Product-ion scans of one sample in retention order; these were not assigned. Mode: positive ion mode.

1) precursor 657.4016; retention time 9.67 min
254.0711 522
261.1049 522
264.2672 590
281.9915 749
283.2635 636
291.1894 500
305.0755 636
366.7625 568
443.3149 885
491.2741 863
499.3719 568
501.2733 522
595.4616 568
657.3937 999

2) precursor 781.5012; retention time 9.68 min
153.0605 312
179.1049 325
207.0370 287
233.1285 300
309.2746 712
341.0938 300
424.2442 387
515.7398 350
537.0258 287
584.2482 350
595.3478 287
603.4342 999
777.1826 312
781.4916 500

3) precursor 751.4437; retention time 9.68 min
240.0567 489
253.0776 489
341.2274 510
372.1152 754
418.8425 897
421.3671 754
422.3153 693
462.3208 510
520.3491 530
548.6080 489
607.9274 714
655.4500 796
692.5414 754
732.4164 999

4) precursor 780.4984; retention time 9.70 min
293.1723 656
318.1899 687
336.2104 453
393.3017 484
397.2918 390
405.2644 390
463.3179 484
476.3740 375
600.0767 999
669.1064 859
677.5194 968
746.4749 390
755.2451 437
765.6522 453

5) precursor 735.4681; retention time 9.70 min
169.0496 581
177.1135 322
223.1302 290
292.1284 311
331.8756 332
391.2674 301
393.2924 301
433.2530 373
434.2975 467
464.3156 394
469.2906 550
489.3911 322
527.9960 415
735.4776 999

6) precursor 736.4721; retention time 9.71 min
193.1270 888
263.1924 599
363.2215 644
388.2194 732
394.2337 599
456.3925 599
491.4086 622
548.2853 888
569.3469 710
592.3698 666
620.6183 622
646.9232 754
687.6591 644
725.5447 999

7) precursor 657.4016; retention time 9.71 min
235.1321 521
259.1234 630
322.2753 695
347.1434 847
361.2368 717
368.2816 478
427.3037 999
513.2119 543
524.4299 521
546.4098 782
565.2186 521
638.2918 717
640.4567 521
642.6489 586

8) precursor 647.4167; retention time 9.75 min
236.2457 382
264.2742 444
286.1264 382
321.8398 382
368.3445 420
490.3968 469
491.4099 370
514.3007 370
545.5582 358
546.5001 999
582.4135 382
605.4693 506
607.4163 617
647.4090 469

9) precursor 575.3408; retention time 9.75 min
179.1464 547
321.8166 622
377.2662 641
403.2556 452
408.2885 452
423.2956 528
425.3398 999
447.2826 509
453.1549 810
455.3248 471
495.4327 509
503.4121 452
533.2540 452
559.4590 490

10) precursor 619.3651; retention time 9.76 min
161.0963 610
252.2722 423
290.1295 440
324.3239 474
421.3561 423
511.8223 542
522.9960 423
529.3234 779
545.4056 525
547.4308 999
558.4427 474
578.4283 457
584.4135 796
584.5120 423

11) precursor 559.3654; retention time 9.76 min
260.2006 531
271.1548 446
281.2962 616
307.1180 999
347.1204 467
405.3372 807
415.2210 531
439.8059 446
460.1297 510
481.2681 489
484.4120 510
516.3544 510
525.4249 914
559.3699 786

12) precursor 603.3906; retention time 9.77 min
161.8372 816
201.1692 489
319.1179 652
367.1087 571
377.1811 469
409.3162 591
454.3601 510
499.3549 530
501.2122 530
515.3832 999
527.3239 489
527.3885 632
577.4058 938
603.3828 877

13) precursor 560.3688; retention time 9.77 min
205.0787 423
223.2118 576
263.1659 423
281.2990 576
282.2798 749
306.1591 519
313.2761 403
386.1691 480
407.3874 461
424.4823 403
447.3245 403
457.4260 999
503.8141 576
518.2337 576

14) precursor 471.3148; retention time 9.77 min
172.1160 500
177.1189 500
195.9256 526
257.0740 631
327.1805 631
340.1357 552
351.1114 999
396.3372 552
404.1964 684
424.8429 920
433.3146 815
471.3176 972

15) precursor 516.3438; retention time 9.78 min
172.1142 562
225.1070 656
240.2403 687
246.0190 562
261.1457 593
335.2278 625
386.9839 625
440.3566 593
474.2610 562
485.2632 999

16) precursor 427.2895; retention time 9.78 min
159.1168 69
307.2511 73
309.2742 142
310.2773 88
311.2954 999
312.2776 84
312.2935 69
312.3117 126
319.2013 69
341.8600 107
387.1323 92
391.3149 73

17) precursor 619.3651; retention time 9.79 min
222.1159 317
252.2705 365
264.2729 999
281.3012 317
313.2707 317
411.0134 381
467.3725 349
480.2890 333
525.4154 317
526.4503 349
533.3004 333
539.4096 317
549.4236 507
562.2944 460

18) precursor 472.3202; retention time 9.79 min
172.1129 999
214.1468 524
309.2354 360
351.1082 295
351.1325 573
374.3295 851
380.2759 328
399.2218 360
408.0324 458
423.9785 360
437.1519 311
455.2354 377

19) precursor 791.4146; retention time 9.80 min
489.2460 999
490.2563 195
543.2936 355
544.2945 80

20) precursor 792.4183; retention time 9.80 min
489.2469 999
490.2496 241
543.2972 329
544.2975 76

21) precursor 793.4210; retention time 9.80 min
203.0625 43
243.0873 55
305.2061 71
489.2339 246
489.2554 601
490.2488 999
491.2372 81
491.2587 179
492.2611 56
492.2946 43
543.2991 279
544.2891 319
544.3163 199
545.3022 42

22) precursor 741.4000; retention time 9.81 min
150.1339 117
161.1365 151
203.0495 117
250.1508 214
275.1622 127
415.8071 234
453.3653 136
466.0732 176
489.2458 759
490.2285 200
491.2678 999
493.2644 483
493.2897 356
551.5105 136

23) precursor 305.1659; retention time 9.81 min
165.0915 633
185.1262 766
235.1742 866
248.2287 999
263.0001 633
266.2136 932
267.0089 633
287.1963 733

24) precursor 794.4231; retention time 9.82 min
304.3764 185
490.2425 304
490.2577 425
491.2389 763
491.2581 483
491.2697 245
515.3707 999
515.3911 185
544.3035 370
545.2996 805
556.4790 218
654.9888 484
669.7786 190
710.9044 212

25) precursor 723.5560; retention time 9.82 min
155.0121 255
293.1647 188
297.2837 113
309.3102 188
482.7510 142
535.6000 126
556.1099 109
575.3864 159
579.3877 130
621.3816 226
685.4343 999
685.4588 510
686.4493 130
690.4651 117

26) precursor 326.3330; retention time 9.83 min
165.0253 200
186.2187 152
202.8575 208
217.8856 176
229.1054 192
243.8800 999
244.2033 168
244.8949 264
245.8768 704
249.1217 176
253.0745 152
284.2885 168
285.1074 312
290.1764 192

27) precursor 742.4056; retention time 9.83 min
176.1036 217
181.0916 999
277.1339 253
475.3577 485
489.2210 253
489.2509 290
489.3600 333
490.2565 789
491.2731 340
491.3947 253
493.2916 224
573.8062 297
587.4824 261
700.6292 224

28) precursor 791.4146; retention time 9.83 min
185.0399 112
305.2153 77
308.7473 74
337.2011 67
489.2360 371
489.2552 999
490.2338 78
490.2567 93
490.2776 61
543.2804 253
543.3064 307
544.3042 157
671.4790 58
674.6133 89

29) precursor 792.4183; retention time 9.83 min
171.1108 93
189.1686 63
197.1366 83
318.2820 74
401.3530 72
489.2390 999
489.2612 312
490.2377 257
490.2602 449
505.3572 137
543.2943 367
544.2938 213
573.6379 106
757.4814 98

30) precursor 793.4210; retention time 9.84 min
211.1437 243
306.2285 192
391.2829 179
489.2152 179
489.2477 999
490.2565 984
490.2916 166
490.3289 179
495.2982 192
519.3577 185
544.3001 340
545.2949 288
545.3235 179
649.3605 211

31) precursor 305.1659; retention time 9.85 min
184.0965 583
203.1732 999
212.2434 562
247.8764 729
263.1493 437
266.2047 416

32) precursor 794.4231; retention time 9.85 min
173.1384 281
296.1171 272
491.2558 476
493.3934 417
505.2763 291
515.3805 999
545.2934 272
600.1819 369
621.3821 272
631.4524 398
647.5018 369
666.6169 291
703.4442 737
709.4277 388

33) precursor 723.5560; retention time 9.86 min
294.1505 206
391.3077 283
391.7391 309
397.2022 403
414.2919 395
439.1937 379
439.2128 230
530.3502 549
592.2875 455
685.4134 598
685.4360 999
685.4673 511
686.4113 223
686.4457 416

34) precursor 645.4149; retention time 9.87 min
179.1134 304
250.2671 229
291.1971 999
319.2120 535
319.2292 912
320.2273 298
321.2424 558
326.2762 211
347.2102 488
347.2246 390
347.2607 267
375.2466 707
387.3953 186
493.0193 285

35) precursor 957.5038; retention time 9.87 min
152.1220 153
293.0984 338
312.3003 176
493.2852 181
596.1613 135
628.6974 162
655.3090 315
655.3314 999
655.3544 408
655.3699 230
656.3501 537
705.3181 189
705.3385 173
707.3714 176

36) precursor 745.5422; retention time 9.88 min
153.0587 452
312.2295 424
371.1820 602
433.3340 507
475.3289 876
489.3318 753
489.3633 548
490.3919 452
503.3569 411
559.3979 438
565.5405 903
566.5261 999
588.5204 698
606.7933 424

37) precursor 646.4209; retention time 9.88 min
163.1584 145
292.1924 166
292.2022 184
313.1782 145
319.2208 999
320.2268 240
347.2245 389
347.2369 252
375.2435 505
377.2675 251
446.8262 234
464.8488 240
495.4132 156
573.4021 179

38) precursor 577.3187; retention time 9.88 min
154.1262 189
171.9719 177
187.0951 391
195.1212 305
282.2742 171
349.2038 220
363.9005 171
425.3205 263
447.2970 722
447.3245 999
448.3078 275
448.3241 275
535.4464 317
563.5488 232

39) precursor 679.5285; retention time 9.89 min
250.2465 328
252.2626 999
275.2471 417
297.1230 328
309.2825 313
311.2897 596
339.1714 298
378.3368 298
411.2619 313
435.2990 328
449.3577 358
453.2827 507
461.3188 313
643.5767 567

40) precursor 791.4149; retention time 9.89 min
295.1117 339
305.0877 305
381.1583 296
382.1689 254
426.3333 262
461.3402 429
489.2296 703
489.2558 643
490.2486 999
493.4210 237
520.3672 406
533.3832 262
543.2973 389
618.7510 237

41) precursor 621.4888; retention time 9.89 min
224.7655 505
250.2578 359
335.3185 999
366.1781 438
366.3787 438
371.1721 292
451.3722 370
491.4243 685
548.4433 281
576.4006 337
578.6130 617
585.4211 314
605.6297 303
606.6078 524

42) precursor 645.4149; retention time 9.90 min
161.1267 406
225.0673 319
242.1042 348
336.2568 637
342.2251 594
345.0308 377
347.2082 348
352.2642 377
433.3169 999
457.3186 348
509.4631 478
544.1979 348
563.8318 478
607.3155 420

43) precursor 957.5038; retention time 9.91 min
283.2708 264
309.2824 308
310.2872 253
347.1479 288
493.2840 504
655.2704 394
655.3166 933
655.3472 999
656.3422 241
656.3578 336
657.3425 370
705.3557 589
706.3507 235
795.5046 370

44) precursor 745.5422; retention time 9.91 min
153.1989 191
197.0786 183
266.1446 220
432.4202 242
467.3639 469
475.3395 587
476.3563 220
489.3512 999
489.3648 542
565.5434 227
586.1459 191
587.4953 279
601.5342 264
730.3134 242

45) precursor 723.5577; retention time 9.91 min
283.1602 189
467.3702 142
539.1891 148
556.3309 236
563.3110 130
578.0211 142
584.2332 148
594.6192 313
608.8093 207
642.7391 231
665.5443 130
675.7234 213
685.4153 904
685.4413 999

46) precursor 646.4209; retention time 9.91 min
181.0853 397
265.1436 313
293.2109 337
295.2223 446
319.1942 807
366.4130 578
491.4347 373
491.5003 385
560.3952 735
567.3440 337
576.4374 373
620.3613 385
634.0404 337
646.4180 999

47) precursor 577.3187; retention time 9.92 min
243.2155 409
265.1742 540
308.2256 720
317.1982 622
334.1019 524
359.3287 573
364.2800 507
425.3294 999
434.3387 459
447.3019 982
448.3065 966
460.2462 459
480.3059 426
489.3388 885

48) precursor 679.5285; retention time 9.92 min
307.2598 616
322.3230 510
326.2791 510
440.3822 468
448.2549 468
449.2921 999
473.8524 553
474.2647 595
508.2528 531
525.3553 616
562.4771 893
603.7335 702
635.5461 850
667.4634 553

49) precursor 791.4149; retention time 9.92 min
211.0934 195
240.0588 278
283.2769 338
354.8882 165
397.2974 165
419.2973 255
423.3721 225
442.3295 255
477.3127 999
489.2387 260
605.3867 225
633.4910 195
647.4789 165
746.5961 180

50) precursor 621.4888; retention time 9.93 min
153.0530 328
168.0651 360
243.0383 360
265.2731 590
297.2967 393
299.2680 426
303.1989 328
324.1569 393
444.7699 344
467.2288 377
491.3254 393
537.3785 999
547.4313 475
548.4434 623

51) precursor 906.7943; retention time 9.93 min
255.2360 48
283.2634 999
284.2699 190
311.2957 444
312.2989 108

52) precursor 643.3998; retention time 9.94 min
284.2659 251
291.1892 386
319.2237 999
320.2184 178
320.2276 190
347.2251 503
375.2525 435
382.2315 313
421.3400 239
422.8811 166
423.3191 196
523.2858 202
524.8873 178
528.8068 215

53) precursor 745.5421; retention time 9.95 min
181.0891 664
332.1938 333
377.1914 271
439.3443 410
475.3450 798
476.3383 627
485.0153 372
489.3548 999
505.4324 271
519.3130 302
551.4997 395
565.5284 341
567.5389 418
745.5344 697

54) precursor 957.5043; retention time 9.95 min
309.2753 318
310.2797 347
311.2884 249
433.2882 174
543.2891 191
655.3102 550
655.3386 999
656.3390 400
705.3376 540
705.3623 213
706.3464 243
707.3611 301
795.5060 237
944.9182 226

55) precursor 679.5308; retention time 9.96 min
267.0906 641
311.2822 922
321.0994 589
375.2512 794
377.2307 615
419.2830 512
436.3846 615
447.3330 487
509.0758 641
566.6954 487
570.4409 487
590.3631 564
605.4781 999
623.4149 512

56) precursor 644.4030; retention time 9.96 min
241.1783 328
250.1826 328
277.1932 357
291.1945 785
295.1833 300
315.0492 314
319.2188 528
363.2966 414
371.1685 328
373.1492 328
376.2483 442
489.3911 571
565.2128 585
566.2336 999

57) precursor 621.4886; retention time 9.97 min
195.1419 219
256.2639 301
261.1890 429
263.2273 219
312.3248 310
340.3576 337
373.1473 219
421.2165 337
448.3307 255
489.9565 319
502.3485 237
585.3937 429
607.6426 255
621.4877 999

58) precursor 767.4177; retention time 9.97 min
398.2697 477
399.2715 590
422.2689 522
461.2703 522
463.2405 659
481.2484 454
485.2850 545
492.2501 999
518.3022 931
525.3608 659
539.2762 885
548.1490 749
640.6082 749
676.3570 500

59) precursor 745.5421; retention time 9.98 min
181.0834 503
195.1077 503
265.1509 311
443.2776 340
475.3324 999
476.3332 452
478.3411 281
489.3481 823
489.3602 444
491.3427 392
544.4831 326
587.4982 688
588.4915 281
588.5259 289

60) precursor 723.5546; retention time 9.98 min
328.2273 201
372.1644 354
425.8290 215
446.3810 236
488.4246 201
493.3564 201
518.9577 264
522.8990 305
637.2783 201
685.4309 999
686.4588 215
696.2585 194
709.9025 243
720.8985 326

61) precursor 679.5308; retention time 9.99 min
237.0779 338
353.2403 460
354.2103 568
410.0365 392
419.0034 514
447.3882 311
464.3253 486
496.0246 730
533.4015 311
565.3767 311
571.4930 324
590.5457 378
642.5665 324
679.5291 999

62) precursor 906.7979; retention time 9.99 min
283.2526 288
283.2648 999
284.2704 150
311.2892 496
311.3007 394
312.2916 147
312.3070 64

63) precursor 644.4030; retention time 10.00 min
245.1542 617
257.1123 532
264.2694 851
276.2236 532
319.2157 553
337.2141 872
347.2360 595
347.3147 595
435.3221 999
469.3591 510
552.2095 638
606.4946 744
626.5682 617
644.3943 638

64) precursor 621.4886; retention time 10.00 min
152.1645 281
165.0314 436
270.2784 394
275.8570 422
339.1824 436
365.1705 999
382.1550 338
421.2688 366
421.3286 394
466.3358 281
470.7874 352
547.4178 690
550.9556 296
591.4019 296

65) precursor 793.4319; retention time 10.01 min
203.0503 63
243.0856 49
283.2760 61
491.2654 559
492.2684 202
517.2800 999
518.2925 153
543.2814 82
543.3036 135
543.3369 46
544.2817 43
544.3033 50

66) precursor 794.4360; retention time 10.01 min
173.1301 49
243.0923 75
329.2175 52
491.2634 999
492.2524 94
492.2664 216
515.3792 90
517.2769 670
518.2850 211
543.2753 85
543.2966 205
543.3208 59
544.3002 47
544.3196 57

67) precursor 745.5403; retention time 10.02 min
181.0739 350
216.1929 367
428.2403 359
435.3504 446
453.3583 289
461.3385 682
463.3487 245
475.3518 507
478.3244 306
489.3607 999
522.8060 245
566.5531 350
593.5693 236
655.9106 245

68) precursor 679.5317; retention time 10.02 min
298.2826 833
389.7029 629
433.4490 666
460.2755 407
462.3787 462
496.2521 610
515.4529 444
539.2987 536
577.3868 444
605.3955 462
613.0096 962
618.6207 906
620.6282 500
662.4481 999

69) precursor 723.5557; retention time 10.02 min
181.0826 210
339.2901 243
340.3231 302
354.0976 210
383.2565 210
413.3177 437
414.2971 218
467.3694 252
495.3246 302
541.3683 193
556.3403 235
587.4219 201
664.4786 201
685.4546 999

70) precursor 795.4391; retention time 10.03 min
491.2623 702
492.2672 999
492.2881 275
493.2707 247
516.3760 41
543.2974 193
544.2941 646
545.2888 73
545.3063 133

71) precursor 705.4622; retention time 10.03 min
283.2749 530
287.2033 333
292.2312 378
339.0791 409
447.2980 393
450.2625 393
517.3798 439
519.3537 560
531.3893 378
532.4626 863
533.6277 393
547.3948 999
567.3906 363
669.6048 681

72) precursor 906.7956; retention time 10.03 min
255.2343 46
283.2649 999
284.2701 67
284.2835 56
311.2949 663
312.2999 128

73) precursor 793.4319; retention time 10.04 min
491.2627 999
492.2650 179
543.2955 306
544.3115 82

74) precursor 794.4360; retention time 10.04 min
491.2646 999
491.2935 105
492.2673 295
493.2727 48
543.2953 347
544.2976 136

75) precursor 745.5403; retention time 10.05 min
181.0865 374
453.3673 185
489.3504 259
489.3714 182
490.3405 243
491.2736 313
492.2728 999
493.2683 265
494.2905 158
503.3825 210
551.5251 204
566.5292 158
588.5077 164
714.5005 219

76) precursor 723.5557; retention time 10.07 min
246.9931 425
340.3205 405
363.2874 241
379.2006 232
382.7458 232
429.2936 415
439.2080 347
440.2200 290
447.3497 338
529.3638 232
552.3871 319
560.5607 956
685.4181 250
685.4418 999

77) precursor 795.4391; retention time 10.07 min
195.1003 586
489.2419 627
490.2478 999
491.2436 211
491.2600 482
491.3391 251
492.2702 627
515.3658 437
517.2903 311
543.3082 236
544.2923 331
546.3301 236
579.4296 221
793.6537 487

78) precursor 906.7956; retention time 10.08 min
255.2334 54
283.2636 999
284.2662 147
311.2954 578
312.2974 68

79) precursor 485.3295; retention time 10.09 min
150.0607 428
298.1574 428
302.1831 428
403.3894 428
416.2974 452
433.8434 452
443.1992 428
445.3093 476
447.2806 452
453.3163 476
455.3334 523
473.8727 476
479.2404 571
485.3268 999

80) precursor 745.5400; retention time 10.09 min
150.0998 409
195.1045 401
405.2261 352
419.3268 500
461.3275 442
475.3315 688
476.3561 434
490.3669 319
491.2611 393
493.2770 483
494.2835 368
587.5057 360
595.5614 368
745.5312 999

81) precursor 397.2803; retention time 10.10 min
170.9981 434
196.1433 434
209.1395 565
251.1199 434
255.1865 434
306.8661 391
326.0516 977
356.2007 391
357.1429 999
358.1522 521
359.1070 521
359.9873 456
367.2771 565

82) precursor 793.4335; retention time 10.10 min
173.1337 452
243.2127 166
283.2686 372
377.8671 193
406.2722 466
477.3344 220
489.2730 186
490.2445 279
491.2372 193
491.2617 999
492.2747 293
528.2986 206
545.3301 333
622.2356 239

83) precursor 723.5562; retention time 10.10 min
282.1072 250
339.3259 262
428.3264 333
446.0128 273
471.9328 404
491.3248 286
499.3520 262
551.3338 262
610.0120 286
658.5878 309
676.7336 440
685.4473 999
709.3090 286
723.5526 501

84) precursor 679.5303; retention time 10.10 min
217.1021 702
262.2109 648
289.0977 783
310.3052 810
329.3194 999
347.2235 864
407.2515 702
522.5333 729
530.6674 999
533.3105 675
639.5617 783
642.4462 729
660.6898 837
679.5232 702

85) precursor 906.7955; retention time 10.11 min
256.2374 47
283.2637 999
284.2704 108
311.2961 447
312.2997 126

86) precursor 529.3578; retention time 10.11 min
227.1650 63
302.8474 70
307.2343 79
317.2538 66
320.9881 66
344.3642 104
448.1260 66
451.1079 98
469.8034 73
470.9390 73
487.2134 149
487.2332 999
488.2409 136
529.3552 66

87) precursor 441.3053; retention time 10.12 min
235.1241 404
238.2298 425
266.9114 553
283.2559 850
315.1070 680
325.2708 510
333.3145 446
393.2915 404
400.1914 787
408.3523 404
411.3227 850
425.2212 404
426.3438 489
441.3119 999

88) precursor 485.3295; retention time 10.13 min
256.1693 440
265.0804 322
271.1657 322
309.2722 372
347.2685 999
349.1382 389
350.7965 372
367.2904 372
397.7892 559
413.1541 372
413.3304 423
418.1377 406
447.2914 474
455.3294 626

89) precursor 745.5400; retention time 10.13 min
302.3567 123
371.1757 135
371.2118 147
439.2649 127
462.3181 131
463.3763 176
489.2489 224
489.2647 184
489.3401 201
489.3768 209
490.2526 999
491.2534 147
496.3012 373
577.3926 156

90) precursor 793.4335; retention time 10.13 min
219.1066 999
239.0456 470
311.2959 823
361.3145 568
419.1682 646
487.4175 490
519.9474 510
526.3253 784
536.2900 470
645.4623 490
714.4545 470
751.4668 470
760.6037 627
775.5636 490

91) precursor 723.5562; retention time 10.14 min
282.1063 508
311.2946 406
311.3046 355
366.8157 372
455.3121 372
479.4655 423
481.3767 355
525.2234 389
536.8467 372
549.9682 339
563.3754 372
594.3573 440
611.4567 491
685.4318 999

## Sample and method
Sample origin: Zostera marina
Preparation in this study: Extracts dissolved in MeOH:water 1:1 at 1 mg/mL, 1 uL injected on Acquity UPLC HSS T3 C18 column, water/acetonitrile formic acid gradient, Xevo G2-XS QTOF, DDA MS/MS.
Material: leaf
Extract: leaf surface, isopropanol dipping
Method: UPLC-QTOF DDA MS/MS, 1 uL injection
Data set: Zostera 171106 CDWpeak 150-1200mz
Keywords: seagrass
